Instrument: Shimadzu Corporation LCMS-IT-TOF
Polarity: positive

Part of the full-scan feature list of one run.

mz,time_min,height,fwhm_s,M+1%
437.190,15.49,3.5e5,5,-
327.008,15.49,1.7e5,11,-
301.139,15.49,5.2e4,24,-
415.777,15.49,3.0e4,7,-
271.187,15.50,1.3e5,19,-
249.202,15.50,3.6e4,11,-
401.150,15.54,6.0e4,8,-
413.262,15.57,1.5e5,22,19
359.090,15.57,6.0e4,8,-
284.911,15.59,3.0e4,7,-
279.156,15.62,5.3e4,36,-
526.299,15.64,1.1e5,9,-
330.996,15.64,4.0e4,15,-
279.162,15.69,1.0e5,17,-
271.192,15.72,1.2e5,9,-
282.913,15.74,2.5e4,7,-
407.028,15.77,2.3e5,8,-
409.027,15.77,2.1e5,8,-
214.089,15.77,1.4e5,9,-
249.202,15.79,8.2e4,5,-
437.194,15.80,1.3e5,3,-
149.027,15.82,4.3e4,16,-
184.984,15.85,4.5e4,8,-
331.005,15.90,4.1e4,23,-
387.266,15.94,2.3e5,6,-
413.260,15.94,1.4e5,7,-
413.267,15.95,9.4e4,18,-
382.314,16.02,3.4e5,6,-
793.600,16.02,7.0e4,10,-
382.309,16.04,1.8e5,8,-
149.027,16.04,2.3e4,8,-
392.284,16.07,1.0e5,9,-
279.162,16.09,8.6e4,3,-
249.210,16.09,4.0e4,9,-
284.911,16.10,3.0e4,8,-
271.187,16.14,1.4e5,38,-
301.138,16.14,3.0e4,23,-
354.286,16.19,6.0e4,8,-
425.261,16.22,5.1e4,11,-
414.270,16.22,3.6e4,59,-
249.209,16.25,3.5e4,8,-
249.111,16.25,2.4e4,9,-
304.297,16.27,2.6e4,6,-
329.008,16.30,5.6e4,18,-
338.335,16.34,2.3e4,9,-
391.281,16.35,2.6e5,147,-
519.322,16.35,1.2e5,4,-
184.984,16.40,4.3e4,12,-
289.153,16.42,3.5e5,5,-
284.911,16.42,3.3e4,7,-
815.562,16.42,2.0e4,8,-
327.003,16.45,5.8e4,10,-
354.287,16.45,3.5e4,6,-
793.584,16.49,1.5e5,10,-
214.089,16.50,1.4e5,11,-
504.337,16.60,3.4e5,4,-
279.156,16.62,4.8e4,47,-
415.259,16.65,2.0e4,7,-
284.911,16.67,2.6e4,9,-
814.557,16.69,3.2e4,16,-
271.187,16.70,1.4e5,7,-
214.087,16.72,1.4e5,45,-
327.002,16.74,7.1e4,27,-
184.990,16.74,3.3e4,8,-
413.261,16.75,1.6e5,32,-
329.003,16.75,1.2e5,7,-
424.250,16.75,5.0e4,17,-
416.263,16.75,3.9e4,12,68
425.261,16.75,3.7e4,7,-
748.533,16.77,7.9e4,17,-
249.202,16.79,8.6e4,9,-
271.192,16.79,8.3e4,8,-
214.091,16.80,6.9e4,10,-
149.027,16.82,5.5e4,14,-
790.578,16.90,2.8e4,18,-
271.187,16.92,1.1e5,14,-
332.322,16.92,2.3e4,11,-
329.002,16.94,1.5e5,11,-
425.251,16.94,5.5e4,13,66
413.261,16.95,1.3e5,14,-
279.163,16.95,1.1e5,6,-
338.343,16.95,4.0e4,17,-
415.765,16.97,1.5e5,10,-
790.563,17.00,5.5e4,12,-
392.294,17.02,1.2e5,13,-
815.576,17.02,3.2e4,9,-
424.260,17.04,5.0e4,14,-
304.305,17.04,2.5e4,9,-
302.143,17.07,1.9e5,5,-
271.192,17.07,5.4e4,7,-
748.520,17.09,8.2e4,15,-
338.335,17.09,4.3e4,31,-
385.274,17.09,3.1e4,6,-
524.366,17.12,2.2e5,4,-
425.250,17.14,5.2e4,6,-
407.777,17.14,3.0e4,10,-
414.270,17.14,3.0e4,18,-
415.759,17.19,1.3e5,11,-
764.560,17.19,1.1e5,7,-
304.297,17.19,5.0e4,8,-
271.191,17.20,1.6e5,4,-
423.749,17.20,1.1e5,24,-
775.551,17.20,2.7e4,9,-
750.530,17.20,2.7e4,19,-
818.619,17.22,2.5e4,7,-
343.287,17.22,1.7e4,9,-
482.326,17.24,2.3e5,6,-
329.001,17.25,9.4e4,6,-
790.574,17.25,9.4e4,8,-
424.251,17.27,3.8e4,9,-
749.530,17.29,7.4e4,10,-
402.726,17.34,3.7e4,8,-
425.751,17.37,5.6e4,53,-
301.139,17.37,5.0e4,16,-
749.519,17.40,4.3e4,6,-
184.073,17.42,4.0e4,18,-
304.305,17.42,3.3e4,9,-
425.251,17.44,9.3e4,8,-
390.294,17.45,1.1e5,7,-
329.001,17.45,1.0e5,14,-
818.603,17.45,8.4e4,12,-
816.586,17.47,6.1e4,7,-
795.610,17.47,5.5e4,43,-
327.002,17.49,5.9e4,43,-
768.595,17.49,3.1e4,13,-
766.562,17.50,2.3e4,6,-
644.495,17.52,2.5e5,6,31
279.156,17.52,4.9e4,18,-
600.467,17.54,3.3e5,5,38
424.750,17.54,1.6e5,15,-
819.611,17.54,2.8e4,9,-
376.312,17.55,9.9e4,4,-
605.420,17.55,9.4e4,4,-
338.340,17.55,9.4e4,13,-
776.564,17.55,3.0e4,16,-
561.393,17.57,1.8e5,5,-
184.984,17.57,4.0e4,20,-
765.555,17.59,4.3e4,9,-
517.370,17.60,2.2e5,6,-
561.400,17.60,1.4e5,7,-
214.092,17.60,6.1e4,19,-
750.530,17.60,4.1e4,21,-
750.544,17.62,6.3e4,9,-
301.138,17.64,3.6e4,11,-
402.726,17.64,3.0e4,7,-
380.333,17.65,2.1e5,7,-
341.262,17.65,1.9e5,6,-
408.361,17.65,1.1e5,7,-
363.306,17.65,9.2e4,4,-
392.295,17.67,3.5e4,14,-
774.547,17.70,1.7e5,17,-
377.318,17.70,8.8e4,4,-
557.437,17.70,6.5e4,5,-
249.209,17.70,3.3e4,4,-
570.452,17.70,2.0e4,4,-
271.187,17.72,1.5e5,25,-
279.164,17.72,5.4e4,11,-
380.341,17.72,4.2e4,6,-
766.562,17.72,2.0e4,9,-
764.558,17.74,2.4e5,30,-
341.261,17.75,2.2e5,4,-
424.364,17.77,1.8e5,5,-
392.304,17.77,1.3e5,8,-
298.096,17.77,4.9e4,8,-
787.542,17.77,4.2e4,14,-
304.304,17.79,4.2e4,9,-
413.259,17.80,1.3e5,13,-
812.545,17.80,3.7e4,7,-
765.554,17.82,1.2e5,13,-
415.730,17.82,3.0e4,6,-
339.335,17.82,2.7e4,13,-
794.592,17.84,2.3e5,27,-
429.306,17.84,9.1e4,8,-
304.296,17.84,7.0e4,8,-
214.087,17.85,9.7e4,11,-
311.254,17.85,6.0e4,10,-
279.155,17.85,3.7e4,13,-
392.295,17.85,3.7e4,13,-
817.594,17.85,3.4e4,13,-
772.528,17.87,4.9e4,6,-
424.355,17.89,3.3e4,7,-
482.403,17.89,2.4e4,10,-
793.101,17.89,2.0e4,10,-
790.572,17.92,2.3e5,24,-
352.315,17.92,1.3e5,4,-
600.468,17.92,3.0e4,9,-
338.338,17.94,1.8e5,22,-
702.533,17.94,1.8e5,8,-
414.270,17.94,3.7e4,48,-
765.568,17.95,1.2e5,12,-
443.331,17.95,5.3e4,7,-
703.552,17.95,3.3e4,7,-
776.567,17.95,2.5e4,5,-
787.543,17.97,2.6e4,7,-
485.111,17.99,3.1e5,3,-
663.464,17.99,1.0e5,8,-
620.448,17.99,4.1e4,5,-
830.569,17.99,3.7e4,14,-
376.306,17.99,3.3e4,9,-
764.564,18.00,1.9e5,8,-
496.419,18.00,2.0e4,10,-
371.223,18.02,1.3e5,4,-
786.538,18.02,8.5e4,7,-
553.432,18.02,4.7e4,6,-
619.441,18.04,2.3e5,7,-
415.259,18.04,9.1e4,7,-
808.591,18.04,2.3e4,6,-
510.427,18.05,8.9e4,4,-
279.164,18.05,2.3e4,5,-
793.264,18.05,2.0e4,6,-
327.199,18.07,1.3e5,11,-
283.172,18.07,8.1e4,5,-
750.532,18.07,7.3e4,8,-
509.398,18.07,6.1e4,6,-
422.375,18.10,1.8e5,5,-
311.253,18.10,1.2e5,7,-
429.314,18.10,9.4e4,5,-
465.376,18.10,7.3e4,5,-
482.809,18.10,2.3e4,6,-
378.331,18.12,1.4e5,8,-
350.320,18.12,1.1e5,6,-
421.347,18.12,7.6e4,6,-
332.322,18.12,2.7e4,17,-
766.562,18.12,2.3e4,7,-
443.721,18.12,2.3e4,7,-
377.322,18.14,2.6e5,7,-
391.279,18.14,7.2e4,3,-
517.374,18.14,3.3e4,10,-
438.767,18.14,3.0e4,13,-
468.386,18.17,4.6e4,10,-
813.565,18.17,3.1e4,9,-
768.580,18.20,7.6e4,8,-
413.260,18.22,1.1e5,14,-
830.555,18.22,9.0e4,24,-
831.571,18.22,2.6e4,7,-
184.983,18.24,1.0e5,9,-
425.252,18.24,5.8e4,10,-
526.431,18.25,2.7e5,63,-
338.338,18.27,2.2e5,87,-
769.590,18.27,2.8e4,10,-
914.493,18.27,2.5e4,6,-
764.557,18.29,1.7e5,21,-
413.268,18.29,1.4e5,12,-
429.312,18.29,3.3e4,8,-
778.568,18.29,3.3e4,6,-
817.587,18.30,9.9e4,13,-
790.571,18.32,3.0e5,28,-
766.577,18.32,4.0e4,16,-
838.578,18.34,7.8e4,9,-
775.551,18.35,1.7e5,21,50
818.602,18.35,1.7e5,44,-
812.556,18.35,1.2e5,17,50
468.396,18.35,4.3e4,7,-
600.468,18.35,4.0e4,6,-
797.535,18.35,2.7e4,7,-
749.531,18.37,2.5e5,33,60
770.518,18.37,6.4e4,29,-
488.364,18.37,5.5e4,7,-
755.494,18.37,3.0e4,20,-
816.583,18.39,2.6e5,33,-
796.538,18.39,3.2e4,7,-
771.532,18.39,2.7e4,11,-
791.575,18.40,1.4e5,44,-
795.610,18.40,7.7e4,8,-
402.726,18.40,4.0e4,12,-
672.531,18.42,1.7e5,8,48
840.583,18.42,8.2e4,13,-
768.579,18.42,7.5e4,9,-
716.555,18.42,3.6e4,6,-
468.387,18.45,8.7e4,12,-
571.462,18.45,3.2e4,22,-
376.313,18.47,3.2e5,6,32
541.448,18.47,2.5e5,12,-
424.355,18.47,4.0e4,14,-
327.207,18.49,3.3e4,8,-
184.984,18.49,2.7e4,9,-
628.497,18.50,3.1e5,8,-
325.265,18.50,1.1e5,5,-
819.613,18.50,1.1e5,5,-
304.298,18.50,1.0e5,12,-
779.582,18.50,9.7e4,5,-
575.406,18.50,2.3e4,13,-
590.434,18.52,4.7e4,7,-
545.400,18.54,3.3e5,8,34
385.273,18.54,7.6e4,11,-
590.425,18.54,7.3e4,8,-
778.577,18.55,2.2e5,22,-
502.378,18.55,1.3e5,9,-
542.444,18.55,6.7e4,7,-
376.317,18.55,6.6e4,11,-
409.368,18.57,1.6e5,8,-
775.547,18.57,1.5e5,18,-
531.380,18.57,6.3e4,11,-
356.282,18.57,3.7e4,7,-
390.282,18.57,1.9e4,10,-
364.338,18.59,2.1e5,8,-
830.544,18.60,6.8e4,8,-
184.073,18.60,3.3e4,11,-
766.562,18.60,3.0e4,13,-
794.590,18.62,1.8e5,11,-
541.456,18.64,1.0e5,5,-
339.344,18.64,3.2e4,9,-
779.571,18.65,1.1e5,5,-
327.200,18.65,2.7e4,18,-
774.552,18.67,2.2e5,7,-
458.355,18.67,8.7e4,7,-
394.356,18.67,5.0e4,11,-
283.177,18.67,3.0e4,13,-
812.548,18.69,6.5e4,15,41
473.342,18.70,7.2e4,14,-
385.275,18.70,5.6e4,13,-
750.530,18.70,3.2e4,11,-
830.555,18.72,5.7e4,4,-
250.178,18.72,4.0e4,6,-
800.556,18.74,1.4e5,5,-
838.570,18.74,6.0e4,5,-
304.304,18.74,4.8e4,11,-
272.195,18.74,3.3e4,8,-
840.593,18.75,1.3e5,5,-
512.422,18.75,7.8e4,4,-
779.583,18.75,6.8e4,10,-
575.406,18.77,4.2e4,13,-
377.316,18.79,6.9e4,3,39
249.202,18.79,4.6e4,29,-
527.429,18.79,3.5e4,14,-
779.568,18.79,2.6e4,8,-
841.587,18.80,3.3e4,10,-
444.343,18.80,3.0e4,20,-
776.566,18.82,2.5e4,12,-
615.491,18.84,3.0e4,14,-
658.511,18.84,2.3e4,13,-
394.348,18.85,1.4e5,26,-
770.505,18.85,7.2e4,8,-
369.288,18.87,1.5e5,9,-
817.593,18.87,8.6e4,9,-
556.443,18.87,4.6e4,23,-
801.557,18.87,3.0e4,6,-
488.363,18.89,4.4e4,44,-
796.523,18.89,3.7e4,10,-
614.478,18.90,4.1e4,31,-
501.377,18.95,8.3e4,9,-
272.195,18.95,4.0e4,14,-
531.381,18.97,9.9e4,17,-
452.395,18.97,6.0e4,17,-
545.398,18.97,4.8e4,8,-
774.539,18.99,3.8e4,14,-
439.372,19.00,2.0e4,9,-
526.423,19.02,1.9e5,11,-
399.302,19.02,1.7e5,25,-
394.348,19.04,8.7e4,12,-
487.357,19.05,1.5e5,12,-
556.444,19.05,3.7e4,19,-
540.450,19.07,1.1e5,7,-
355.273,19.07,1.0e5,4,-
301.138,19.07,3.7e4,10,-
362.925,19.07,3.0e4,14,-
383.312,19.09,1.1e5,4,-
658.498,19.09,5.6e4,6,-
445.330,19.12,2.4e4,12,-
800.575,19.14,3.7e4,17,-
413.269,19.17,1.9e5,12,-
531.391,19.17,9.8e4,7,-
458.356,19.17,2.7e4,15,-
339.335,19.19,5.7e4,5,-
294.941,19.22,2.9e4,10,-
394.339,19.24,3.7e4,14,-
527.430,19.24,3.3e4,26,-
430.907,19.24,3.3e4,21,-
817.600,19.25,1.2e5,7,-
379.903,19.25,2.0e4,7,-
429.313,19.30,7.8e4,11,-
575.406,19.30,4.1e4,13,-
468.387,19.34,7.5e4,7,-
501.378,19.34,7.5e4,11,-
332.322,19.34,3.7e4,9,-
444.342,19.34,3.5e4,33,-
272.195,19.35,3.3e4,10,-
408.303,19.37,4.2e4,5,-
339.335,19.37,3.7e4,10,-
394.864,19.39,2.7e4,8,-
501.369,19.42,8.6e4,17,-
614.476,19.42,3.6e4,11,-
376.318,19.42,3.3e4,23,-
355.286,19.42,3.3e4,6,-
249.202,19.42,2.7e4,17,-
438.370,19.44,5.0e4,30,-
413.319,19.45,7.0e4,28,-
790.563,19.49,2.4e4,11,-
304.298,19.52,1.3e5,20,-
517.373,19.52,6.5e4,12,-
411.850,19.52,5.3e4,5,-
399.301,19.54,1.0e5,11,-
443.329,19.55,2.0e5,14,-
362.925,19.55,7.7e4,6,-
271.188,19.57,2.8e5,115,-
898.589,19.57,1.1e5,6,32
301.139,19.57,7.5e4,5,-
378.327,19.60,4.0e4,10,-
531.390,19.62,4.1e4,16,-
438.378,19.64,9.7e4,10,-
